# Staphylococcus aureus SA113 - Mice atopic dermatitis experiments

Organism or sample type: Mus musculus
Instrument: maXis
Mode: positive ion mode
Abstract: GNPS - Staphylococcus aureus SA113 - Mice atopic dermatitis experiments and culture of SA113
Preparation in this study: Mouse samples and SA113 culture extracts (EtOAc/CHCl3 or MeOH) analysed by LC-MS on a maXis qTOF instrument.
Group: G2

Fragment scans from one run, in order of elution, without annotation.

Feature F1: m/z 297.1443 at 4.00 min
BEGIN PEAKS
237.094=100
238.087=35
181.071=31
251.151=28
205.064=28
202.058=27
295.229=26
159.113=25
100.085=25
165.090=25
225.147=25
261.158=24
154.978=23
243.168=23
119.083=23
161.060=23
279.142=23
183.116=22
222.105=22
264.110=22
173.134=22
211.083=22
280.177=22
97.065=21
182.060=21
172.117=21
275.075=21
233.124=20
249.093=20
251.172=20
233.096=20
183.098=19
236.080=19
181.139=19
222.142=19
211.051=19
END PEAKS

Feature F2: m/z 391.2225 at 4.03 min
BEGIN PEAKS
231.120=100
373.223=93
245.138=72
217.145=61
355.208=43
262.114=40
389.194=31
281.169=18
356.212=17
205.151=15
213.102=15
361.087=15
245.179=14
157.086=14
191.099=13
175.094=12
319.180=12
359.203=12
342.134=12
112.075=11
165.029=11
207.134=11
188.098=10
265.143=10
166.068=10
167.088=10
204.149=10
376.151=10
125.095=10
171.100=9
262.059=9
219.147=9
139.078=9
266.263=9
183.080=8
207.093=8
END PEAKS

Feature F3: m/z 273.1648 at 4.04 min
BEGIN PEAKS
217.145=100
189.112=81
97.101=58
107.085=40
135.076=25
153.089=25
171.136=22
217.118=19
101.094=18
225.184=18
108.083=16
113.062=16
255.125=16
111.081=16
172.147=16
193.079=16
209.116=15
95.083=14
167.001=14
167.141=14
191.141=13
173.124=13
229.038=13
254.184=13
107.057=12
203.122=12
93.068=11
211.064=11
182.987=10
129.095=9
199.138=9
258.180=9
226.120=9
237.146=9
161.114=8
172.103=8
END PEAKS

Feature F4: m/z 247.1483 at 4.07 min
BEGIN PEAKS
173.117=100
201.147=31
155.108=29
109.102=25
247.150=23
201.116=19
183.112=9
229.147=7
174.120=6
98.086=6
109.083=4
174.142=4
131.082=4
169.071=4
95.083=4
193.007=4
189.155=3
128.119=3
137.094=3
185.117=3
91.057=3
107.083=3
END PEAKS

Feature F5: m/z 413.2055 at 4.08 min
BEGIN PEAKS
411.234=100
411.205=70
245.140=31
251.188=31
379.240=29
225.111=26
227.132=26
163.071=25
360.219=23
148.044=21
241.085=21
85.025=20
165.089=20
234.170=19
206.157=19
357.223=19
242.177=18
253.142=18
359.225=18
219.130=18
151.072=18
221.119=18
189.112=17
239.095=17
393.741=17
396.128=17
167.105=17
203.133=17
255.980=17
309.118=17
167.074=16
149.060=16
349.201=16
377.231=16
107.083=15
393.279=15
END PEAKS

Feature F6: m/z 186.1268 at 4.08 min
BEGIN PEAKS
163.118=100
167.139=35
164.113=28
145.104=22
128.094=21
111.088=19
96.997=17
111.046=16
169.084=16
141.088=16
99.061=14
127.095=14
125.130=10
131.070=9
146.097=3
END PEAKS

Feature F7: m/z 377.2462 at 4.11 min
BEGIN PEAKS
359.243=100
217.144=80
218.148=36
313.210=25
125.095=23
375.130=22
249.187=20
291.115=14
341.238=14
303.210=14
285.202=13
167.092=13
263.151=13
251.116=13
361.235=12
193.051=12
97.096=12
185.081=12
245.142=11
259.149=11
143.110=11
289.114=11
360.244=11
273.094=11
359.196=11
357.208=11
141.095=11
154.092=10
242.112=10
126.101=10
189.141=10
253.145=10
217.037=10
329.118=10
247.072=10
375.184=10
END PEAKS

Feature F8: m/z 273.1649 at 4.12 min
BEGIN PEAKS
273.162=100
217.139=12
189.104=9
125.091=9
171.097=5
171.132=4
107.082=3
153.079=3
135.074=3
239.145=2
109.100=2
165.835=2
181.111=2
218.138=2
93.063=2
111.071=2
93.964=1
181.042=1
199.109=1
237.153=1
98.101=1
197.106=1
97.095=1
190.108=1
91.054=1
108.086=1
200.106=1
143.102=1
265.079=1
168.057=1
233.097=1
165.115=1
171.063=1
207.143=1
271.129=1
125.988=1
END PEAKS

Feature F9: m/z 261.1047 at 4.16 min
BEGIN PEAKS
151.074=100
197.116=99
243.155=95
123.081=67
198.125=27
245.155=19
215.127=15
185.056=14
244.155=13
233.078=13
245.123=11
171.098=11
169.119=11
225.145=10
181.116=9
185.106=9
152.071=9
242.153=9
241.130=9
95.085=8
165.089=8
259.139=7
207.137=6
257.750=3
END PEAKS

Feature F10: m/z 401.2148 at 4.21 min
BEGIN PEAKS
401.209=100
227.133=41
139.076=27
171.098=22
189.104=21
112.092=18
383.203=17
163.106=14
179.068=14
253.105=14
97.101=13
283.076=13
385.156=13
111.083=13
113.066=13
399.223=13
191.051=12
243.116=12
231.046=12
385.222=12
195.045=12
196.986=11
209.112=11
364.214=11
399.190=11
165.120=11
214.102=11
323.048=11
125.084=11
181.092=11
367.245=11
118.835=10
243.034=10
293.075=10
277.087=10
300.251=9
END PEAKS

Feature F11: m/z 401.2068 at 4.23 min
BEGIN PEAKS
189.113=100
247.095=62
227.126=51
157.087=50
197.110=48
195.101=47
285.171=43
107.084=41
251.108=40
385.206=40
275.199=39
337.152=39
369.228=39
236.065=38
346.235=38
286.131=37
307.189=37
349.143=37
199.134=36
95.087=36
249.118=35
207.070=34
213.114=33
385.152=33
214.051=32
347.166=31
367.229=31
399.133=30
223.100=29
133.106=28
251.161=27
365.220=27
246.141=26
263.155=26
209.117=25
399.251=25
END PEAKS

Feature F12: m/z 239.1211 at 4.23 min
BEGIN PEAKS
239.125=100
163.075=21
105.033=4
193.085=3
164.075=3
117.089=2
221.121=2
221.148=1
151.078=1
193.126=1
203.104=1
167.109=1
178.127=1
109.065=1
164.117=1
194.091=1
197.053=1
END PEAKS

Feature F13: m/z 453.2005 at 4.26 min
BEGIN PEAKS
451.269=100
239.127=70
451.201=21
387.219=21
265.144=19
239.099=17
433.257=17
415.237=15
265.108=15
171.120=15
238.115=13
353.219=13
189.124=11
426.251=11
309.179=11
250.134=11
295.148=11
195.101=10
253.137=10
236.093=10
289.174=10
214.102=9
223.098=9
437.261=9
206.130=9
237.109=9
285.142=9
178.114=9
201.119=9
243.121=9
161.054=9
167.071=9
433.229=9
209.157=9
173.130=8
279.158=8
END PEAKS

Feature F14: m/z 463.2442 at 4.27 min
BEGIN PEAKS
227.124=100
445.250=89
245.141=61
446.241=50
427.236=48
275.152=39
109.098=34
228.142=31
218.147=31
171.103=30
447.264=29
293.173=24
369.240=23
281.138=22
135.075=21
425.249=20
188.096=19
301.168=18
173.120=17
289.168=17
351.259=17
276.159=16
444.284=16
181.125=15
299.168=15
418.233=15
189.109=15
145.106=15
261.155=15
295.227=15
428.280=15
235.141=15
259.134=15
361.205=15
217.143=14
225.117=14
END PEAKS

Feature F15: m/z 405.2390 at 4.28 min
BEGIN PEAKS
387.236=100
217.144=59
245.138=58
369.228=21
388.240=17
189.113=14
227.126=13
125.096=11
171.101=10
246.144=9
218.147=6
97.100=5
405.236=4
370.226=4
190.115=3
107.087=3
END PEAKS

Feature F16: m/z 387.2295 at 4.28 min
BEGIN PEAKS
385.185=100
385.236=97
97.099=87
143.107=84
189.114=83
125.100=79
369.231=76
327.118=59
171.104=58
355.109=58
371.233=58
91.054=57
239.050=57
369.273=57
185.100=52
371.146=51
215.142=50
248.097=50
231.138=49
295.159=49
129.055=47
179.105=47
263.175=46
343.156=46
125.048=45
189.178=45
277.214=45
297.073=45
171.088=44
279.109=43
181.130=42
370.216=41
370.263=41
305.193=40
351.216=40
203.139=39
END PEAKS

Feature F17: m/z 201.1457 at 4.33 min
BEGIN PEAKS
201.147=100
103.072=15
113.090=14
173.060=13
183.098=13
183.133=9
145.108=9
END PEAKS

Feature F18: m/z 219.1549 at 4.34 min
BEGIN PEAKS
201.152=100
127.113=80
202.150=19
100.091=7
203.135=7
75.050=6
157.100=6
127.083=5
147.108=5
109.095=5
203.101=4
204.780=3
END PEAKS

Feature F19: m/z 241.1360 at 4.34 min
BEGIN PEAKS
205.205=100
159.115=66
123.077=61
183.077=61
231.054=60
222.113=34
94.927=23
END PEAKS

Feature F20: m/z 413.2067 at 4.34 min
BEGIN PEAKS
225.115=100
398.221=95
209.151=86
171.098=74
205.124=70
397.172=69
155.070=68
165.126=66
191.040=66
335.183=64
289.186=62
394.226=61
224.142=60
395.224=60
193.124=58
204.100=57
303.189=57
340.145=56
173.130=55
209.120=55
294.207=55
311.231=55
323.253=55
133.035=53
107.088=52
175.110=52
245.133=52
217.044=51
219.099=51
309.131=51
208.020=50
269.134=50
354.195=50
374.313=50
213.131=49
223.129=49
END PEAKS

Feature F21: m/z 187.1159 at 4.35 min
BEGIN PEAKS
169.123=100
163.113=86
159.113=68
115.052=50
133.100=48
95.085=47
171.139=43
159.076=42
142.096=41
165.109=40
141.088=35
127.068=32
128.950=32
142.123=20
181.115=19
164.045=13
END PEAKS

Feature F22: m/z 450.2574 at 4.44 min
BEGIN PEAKS
245.138=100
415.235=61
227.131=39
416.239=18
448.240=13
397.248=12
189.109=11
228.134=11
181.115=10
333.158=10
429.231=10
433.234=9
246.135=8
116.073=8
247.144=8
316.225=8
171.101=7
247.165=7
217.103=7
172.115=7
221.150=7
132.055=7
391.125=7
233.108=7
235.126=7
293.168=7
349.200=7
357.176=7
167.073=6
450.261=6
190.118=6
229.090=6
239.205=6
331.076=6
165.125=6
249.153=6
END PEAKS

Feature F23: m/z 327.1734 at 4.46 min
BEGIN PEAKS
327.175=100
325.186=13
309.212=10
226.103=9
147.080=9
291.197=8
209.119=8
325.164=8
163.076=7
307.199=7
181.121=7
325.128=7
285.262=7
309.179=7
163.110=7
295.064=7
213.111=7
227.137=7
227.086=6
241.079=6
182.079=6
191.140=6
303.029=6
283.122=5
321.154=5
158.079=5
287.283=5
145.081=4
233.154=4
298.102=4
95.048=2
234.212=2
293.202=2
END PEAKS

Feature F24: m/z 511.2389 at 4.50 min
BEGIN PEAKS
509.245=100
267.124=69
509.319=55
351.213=43
475.276=42
193.156=40
323.150=38
225.078=37
149.135=35
465.275=35
339.136=35
143.112=34
324.153=34
121.093=33
473.326=32
437.248=32
401.211=31
468.294=29
473.295=29
121.063=28
95.047=28
492.294=27
119.087=27
279.157=27
297.160=27
476.315=26
445.215=25
315.190=24
270.111=24
253.096=23
148.043=23
255.022=22
281.076=22
307.184=22
327.165=22
337.193=22
END PEAKS

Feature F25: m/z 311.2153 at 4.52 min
BEGIN PEAKS
293.212=100
294.222=56
191.103=36
189.114=35
295.223=35
275.200=31
151.112=29
193.128=29
273.182=28
153.089=27
292.223=24
83.048=23
105.070=21
154.056=21
197.118=21
309.170=20
249.018=20
291.191=20
170.050=18
283.018=18
191.146=18
296.218=18
125.086=17
173.117=17
193.166=16
309.214=16
293.172=16
163.108=15
171.096=15
309.139=15
161.132=13
291.161=13
205.117=13
213.154=13
277.182=11
201.047=11
END PEAKS

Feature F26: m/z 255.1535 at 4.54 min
BEGIN PEAKS
227.120=100
191.110=39
123.045=37
181.118=31
191.096=30
195.132=23
237.224=23
163.073=22
182.126=21
191.140=21
107.080=20
153.116=19
111.042=19
219.127=18
111.075=18
95.083=16
228.125=16
153.085=15
209.076=15
209.108=15
163.103=13
171.132=13
239.130=9
237.151=6
179.128=5
113.088=5
END PEAKS

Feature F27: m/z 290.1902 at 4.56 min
BEGIN PEAKS
255.159=100
235.210=54
95.084=49
193.120=36
177.048=34
209.115=34
227.134=31
191.092=28
192.110=24
119.084=23
228.130=23
217.191=22
235.173=22
274.167=20
171.136=19
194.189=19
261.135=18
233.122=16
249.148=15
253.997=15
213.189=14
179.134=11
271.140=10
271.227=10
113.145=8
228.199=5
END PEAKS

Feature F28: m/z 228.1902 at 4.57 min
BEGIN PEAKS
193.162=100
211.169=93
175.148=81
109.101=70
212.173=37
97.067=26
224.099=25
111.077=23
163.101=23
107.053=23
95.089=21
158.122=21
191.147=21
97.103=20
149.060=20
211.105=19
175.111=17
176.136=17
153.091=14
133.097=11
111.959=10
195.079=9
END PEAKS

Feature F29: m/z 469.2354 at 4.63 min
BEGIN PEAKS
469.241=100
467.225=19
467.258=15
466.264=12
435.129=9
227.123=9
203.131=8
239.203=7
231.147=7
273.153=7
266.169=7
269.125=7
295.152=7
167.064=7
224.104=7
353.167=7
219.070=6
166.099=6
213.110=6
171.122=6
453.287=6
123.079=6
281.138=6
115.072=6
99.043=6
149.058=6
250.178=6
173.098=5
233.151=5
168.109=5
267.185=5
139.075=5
350.205=5
409.153=5
251.125=5
145.132=5
END PEAKS

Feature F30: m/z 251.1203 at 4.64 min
BEGIN PEAKS
251.123=100
175.052=6
245.074=6
99.041=6
136.079=6
191.076=6
205.123=6
206.116=5
153.129=5
193.092=5
205.094=5
186.087=4
235.133=4
193.195=4
233.152=4
169.107=4
205.001=4
209.056=4
179.071=4
191.171=4
211.135=3
163.074=3
246.101=3
170.144=2
END PEAKS

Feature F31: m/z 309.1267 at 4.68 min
BEGIN PEAKS
309.129=100
291.193=29
291.163=10
307.179=9
149.090=9
273.182=8
181.080=8
196.069=7
105.070=7
205.163=7
283.108=7
119.088=7
194.093=6
223.133=6
265.146=6
277.095=6
163.038=5
291.114=5
275.169=5
293.206=5
179.112=5
187.130=5
306.250=5
211.143=5
251.103=5
293.173=5
137.099=5
162.040=5
201.126=5
197.127=4
271.169=4
99.073=4
169.074=4
307.091=4
183.108=4
151.110=4
END PEAKS

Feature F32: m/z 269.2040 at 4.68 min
BEGIN PEAKS
251.200=100
252.203=43
131.075=37
251.169=33
253.177=30
241.134=29
267.152=29
207.090=29
229.219=26
205.190=25
233.190=22
179.096=21
215.097=21
217.163=20
167.140=20
205.090=20
121.104=19
253.145=17
125.089=16
189.042=15
228.082=15
223.125=15
184.107=14
192.086=12
234.740=11
END PEAKS

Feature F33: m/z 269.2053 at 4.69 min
BEGIN PEAKS
251.202=100
215.144=18
251.163=15
194.166=13
223.137=13
163.115=13
123.121=12
205.163=12
267.159=11
223.178=11
127.833=11
97.063=11
250.147=10
103.070=10
159.120=10
211.207=10
149.133=9
170.096=9
137.103=9
235.135=9
109.057=9
216.184=9
215.179=8
116.857=8
153.092=7
233.186=7
229.201=7
252.211=7
147.123=7
191.097=7
193.198=7
231.150=7
252.163=4
205.081=3
END PEAKS

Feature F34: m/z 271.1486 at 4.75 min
BEGIN PEAKS
225.110=100
243.116=51
91.052=27
269.208=27
207.102=24
229.215=22
252.203=21
161.098=20
175.110=20
226.105=19
133.098=19
96.086=18
139.060=18
111.080=18
251.194=18
205.183=17
231.126=17
113.055=15
125.100=15
179.106=15
111.068=15
114.095=15
217.145=15
219.070=14
247.232=14
244.108=12
251.233=9
255.126=8
137.094=6
89.076=5
END PEAKS

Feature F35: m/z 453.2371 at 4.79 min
BEGIN PEAKS
453.244=100
451.248=16
267.117=11
451.222=10
225.098=6
223.091=5
278.185=5
281.131=5
135.118=4
266.151=4
357.226=4
227.133=4
333.210=4
277.126=4
387.186=4
275.208=4
291.159=4
451.316=4
313.159=4
155.109=3
243.137=3
395.283=3
123.078=3
129.094=3
184.058=3
245.146=3
191.109=3
237.117=3
247.133=3
373.195=3
377.227=3
397.230=3
296.088=3
321.236=3
153.081=3
213.106=3
END PEAKS

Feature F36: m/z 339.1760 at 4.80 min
BEGIN PEAKS
339.172=100
337.192=37
337.160=8
293.137=6
185.140=6
303.150=6
157.121=5
337.100=5
321.211=5
323.251=4
87.047=4
240.026=4
323.184=4
320.183=4
253.169=4
201.153=4
306.125=4
241.152=4
287.195=3
155.068=3
203.107=3
266.143=3
134.105=3
299.062=3
223.086=3
295.190=3
219.174=3
258.124=3
285.189=3
163.130=2
321.160=2
149.123=2
294.141=2
319.240=2
235.134=2
189.093=2
END PEAKS

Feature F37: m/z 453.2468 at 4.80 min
BEGIN PEAKS
453.243=100
451.261=22
227.128=19
245.136=15
253.148=10
125.064=10
109.108=9
251.162=8
237.183=8
415.203=7
85.027=7
101.058=7
121.098=7
209.107=7
273.174=7
415.232=6
437.186=6
451.178=6
247.156=6
451.224=6
201.118=6
169.090=6
281.158=6
175.071=6
181.120=6
417.267=6
420.250=5
194.088=5
224.134=5
240.128=5
395.242=5
191.113=5
270.170=5
342.071=5
216.157=5
272.169=5
END PEAKS

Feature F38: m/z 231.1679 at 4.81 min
BEGIN PEAKS
203.127=100
139.113=73
213.151=65
186.121=50
196.143=47
143.111=39
111.099=38
204.129=32
185.153=29
121.096=28
214.158=27
97.103=23
173.093=21
175.072=20
222.967=13
131.089=10
215.126=8
END PEAKS

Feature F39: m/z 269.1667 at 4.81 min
BEGIN PEAKS
223.131=100
251.202=25
123.079=23
144.108=21
267.172=21
197.152=17
225.148=17
224.138=17
253.142=16
193.156=15
129.052=14
161.071=13
190.961=12
119.086=12
211.098=11
235.166=11
267.147=9
181.118=5
212.085=4
233.136=3
263.124=3
END PEAKS

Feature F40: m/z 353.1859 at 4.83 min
BEGIN PEAKS
351.211=100
167.102=51
335.225=35
333.207=32
133.099=27
291.147=26
107.075=25
289.116=25
247.048=24
134.106=21
351.057=21
151.114=18
323.102=18
287.125=18
293.171=18
302.178=17
329.093=17
334.232=17
351.253=17
217.053=16
83.052=16
151.075=16
93.069=15
193.125=15
171.105=15
179.063=15
207.142=14
123.123=13
195.002=13
343.171=13
271.170=12
180.145=11
291.193=10
254.104=8
317.209=8
351.137=8
END PEAKS
